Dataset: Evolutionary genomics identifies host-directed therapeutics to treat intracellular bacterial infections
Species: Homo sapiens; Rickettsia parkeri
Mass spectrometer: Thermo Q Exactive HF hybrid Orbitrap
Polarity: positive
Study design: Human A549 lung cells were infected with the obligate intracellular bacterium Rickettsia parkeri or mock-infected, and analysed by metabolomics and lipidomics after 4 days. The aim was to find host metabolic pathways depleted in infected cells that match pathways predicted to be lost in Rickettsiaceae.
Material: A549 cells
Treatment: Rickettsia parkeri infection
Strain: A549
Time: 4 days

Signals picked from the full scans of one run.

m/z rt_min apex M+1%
880.7180 9.55 3.5e8 66
1392.9912 9.58 3.7e7 89
918.7548 9.58 2.1e7 68
842.7233 9.60 2.3e7 60
1419.0060 9.62 1.8e8 87
766.6921 9.62 5.9e7 55
968.7702 9.62 1.5e7 70
1423.9573 9.62 1.3e7 93
1401.9799 9.62 1.8e7 94
994.7859 9.63 1.4e7 79
862.7861 9.67 2.0e7 60
792.7078 9.68 1.6e8 55
876.8014 9.68 1.5e7 59
1445.0216 9.69 8.3e7 90
888.8019 9.73 2.2e7 58
818.7234 9.74 1.9e8 59
902.8171 9.74 1.9e7 64
1471.0370 9.77 3.1e7 90
944.7703 9.77 1.2e7 65
868.7391 9.82 3.4e7 60
1433.0216 9.82 2.3e7 83
894.7549 9.88 1.2e8 63
920.7705 9.93 1.7e8 69
844.7391 9.93 1.2e8 61
806.7236 9.94 1.5e7 59
1421.0219 9.95 4.0e7 88
946.7860 9.99 4.4e7 73
832.7391 9.99 2.4e7 59
1430.0102 9.99 1.5e7 79
1447.0376 10.00 1.5e8 88
940.8333 10.00 1.3e7 58
870.7547 10.02 1.2e8 64
858.7547 10.03 1.5e7 68
896.7702 10.04 7.4e7 68
768.7077 10.05 2.2e7 59
1473.0529 10.06 4.1e7 86
878.8162 10.09 1.9e7 63
864.8018 10.09 2.4e7 56
794.7235 10.10 2.0e8 57
890.8175 10.13 5.4e7 -
904.8325 10.13 4.3e7 64
892.8246 10.13 1.2e7 21
820.7392 10.14 5.4e8 59
825.6945 10.14 1.2e7 59
972.8017 10.14 1.3e7 74
891.8209 10.15 3.3e7 -
876.8002 10.15 1.2e7 -
916.8331 10.19 5.1e7 68
930.8484 10.19 4.4e7 63
902.8168 10.19 1.1e7 55
846.7548 10.20 6.1e8 61
954.7922 10.20 1.6e7 68
851.7099 10.22 1.5e7 61
872.7705 10.26 3.3e8 61
956.8638 10.26 2.0e7 -
942.8488 10.29 2.4e7 66
922.7859 10.30 2.3e8 66
1423.0372 10.30 1.8e7 78
808.7391 10.30 1.8e7 -
957.8672 10.30 1.4e7 -
992.8643 10.31 1.3e7 71
1006.8798 10.32 1.2e7 67
948.8015 10.33 1.7e8 70
1449.0524 10.33 1.7e7 95
834.7549 10.37 5.4e7 63
1475.0690 10.37 4.8e7 94
974.8173 10.39 2.2e7 76
860.7708 10.40 6.0e7 63
968.8643 10.42 1.3e7 66
982.8793 10.43 1.4e7 67
898.7862 10.44 2.2e8 66
854.7609 10.45 2.4e7 61
924.8017 10.48 1.3e8 68
880.7764 10.48 7.4e7 65
886.7861 10.48 3.3e7 65
906.7912 10.50 2.5e7 71
829.7988 10.50 7.6e7 56
796.7397 10.50 3.5e7 55
893.8367 10.51 2.6e7 36
853.7262 10.51 1.7e7 -
825.7646 10.52 1.6e7 -
892.8334 10.53 4.2e7 -
906.8479 10.53 3.3e7 60
822.7553 10.54 4.5e8 57
549.4878 10.54 1.8e7 42
851.7805 10.55 4.8e7 16
890.8024 10.56 1.3e7 42
918.8488 10.57 9.2e7 63
932.8636 10.57 6.4e7 67
848.7708 10.57 1.1e9 59
577.5193 10.57 1.1e7 42
889.7981 10.58 2.2e7 -
575.5035 10.58 1.6e7 45
875.7892 10.59 6.1e8 33
944.8643 10.59 7.6e7 67
958.8795 10.59 5.1e7 -
904.8320 10.59 1.6e7 64
912.8017 10.60 1.6e7 -
915.8125 10.61 1.8e7 -
874.7862 10.62 1.0e9 -
959.8827 10.62 3.6e7 37
946.8727 10.62 1.8e7 -
930.8478 10.63 1.4e7 64
916.8184 10.63 1.1e7 -
879.7418 10.64 1.5e7 64
970.8801 10.67 2.7e7 72
900.8018 10.69 4.2e8 62
984.8948 10.69 2.5e7 64
905.7571 10.69 1.2e7 39
950.8170 10.73 6.1e7 67
836.7706 10.73 3.5e7 61
976.8325 10.73 3.3e7 74
862.7865 10.75 9.7e7 62
806.7602 10.76 3.3e7 56
906.7965 10.76 1.8e7 72
888.8020 10.77 8.3e7 62
832.7759 10.77 3.0e7 61
926.8175 10.80 2.4e8 68
1010.9108 10.80 1.4e7 71
996.8957 10.82 1.3e7 76
952.8323 10.84 1.1e8 70
908.8074 10.86 1.5e8 67
882.7920 10.86 9.6e7 67
934.8226 10.86 3.1e7 72
914.8168 10.87 3.3e7 65
978.8463 10.88 4.2e7 71
1004.8635 10.90 1.6e7 70
940.8331 10.90 1.7e7 75
850.7867 10.93 5.5e8 58
934.8791 10.93 3.6e7 64
824.7712 10.93 1.9e7 59
946.8803 10.94 9.0e7 68
960.8952 10.94 6.1e7 68
920.8650 10.94 5.0e7 70
932.8637 10.94 1.6e7 74
917.8289 10.95 2.6e7 56
906.8398 10.95 1.2e7 -
876.8024 10.96 1.2e9 63
577.5192 10.96 2.2e7 -
603.5348 10.96 1.4e7 -
905.8283 10.97 5.1e7 -
902.8178 10.99 9.1e8 64
907.7733 10.99 2.0e7 -
881.7573 10.99 1.8e7 59
943.8450 10.99 1.6e7 67
972.8958 11.00 5.6e7 70
986.9114 11.00 4.1e7 66
884.8067 11.02 3.1e7 65
369.3517 11.02 3.1e7 29
998.9111 11.03 1.6e7 77
928.8330 11.04 2.3e8 -
931.8452 11.04 1.8e7 -
858.7916 11.04 1.3e7 63
1012.9264 11.04 1.3e7 -
929.8363 11.07 1.6e8 -
782.7599 11.10 1.1e7 -
864.8012 11.10 3.0e7 -
808.7756 11.12 7.5e7 55
904.8699 11.12 1.2e7 73
918.8856 11.12 1.1e7 67
954.8485 11.13 1.4e8 69
865.8049 11.13 1.8e7 35
834.7913 11.14 1.3e8 61
890.8171 11.14 6.8e7 65
563.5400 11.14 1.4e7 42
860.8070 11.16 7.3e7 62
916.8327 11.16 5.3e7 67
980.8637 11.17 6.8e7 -
981.8671 11.20 4.9e7 39
1006.8785 11.21 2.9e7 73
942.8479 11.21 1.9e7 69
910.8237 11.25 5.5e7 65
936.8390 11.25 5.0e7 64
886.8224 11.28 3.7e7 59
912.8365 11.28 2.9e7 -
913.8410 11.31 1.7e7 -
904.8333 11.31 5.4e8 65
878.8178 11.31 2.8e8 63
988.9263 11.31 3.7e7 70
962.9098 11.31 2.3e7 66
909.7882 11.31 1.2e7 -
974.9114 11.33 4.6e7 66
948.8955 11.33 2.6e7 66
930.8487 11.34 3.4e8 67
907.8432 11.34 2.9e7 20
1000.9269 11.34 2.5e7 72
1014.9422 11.34 2.2e7 -
933.8597 11.36 2.1e7 -
1015.9457 11.36 1.6e7 -
956.8643 11.39 1.2e8 68
938.8537 11.40 1.7e7 69
982.8799 11.45 6.4e7 72
1032.8953 11.45 1.3e7 69
563.5402 11.45 3.3e7 38
906.8856 11.45 1.7e7 65
946.9171 11.45 1.5e7 -
862.8229 11.46 1.6e8 62
920.9010 11.46 1.7e7 71
836.8073 11.47 1.6e8 60
537.5240 11.47 1.6e7 37
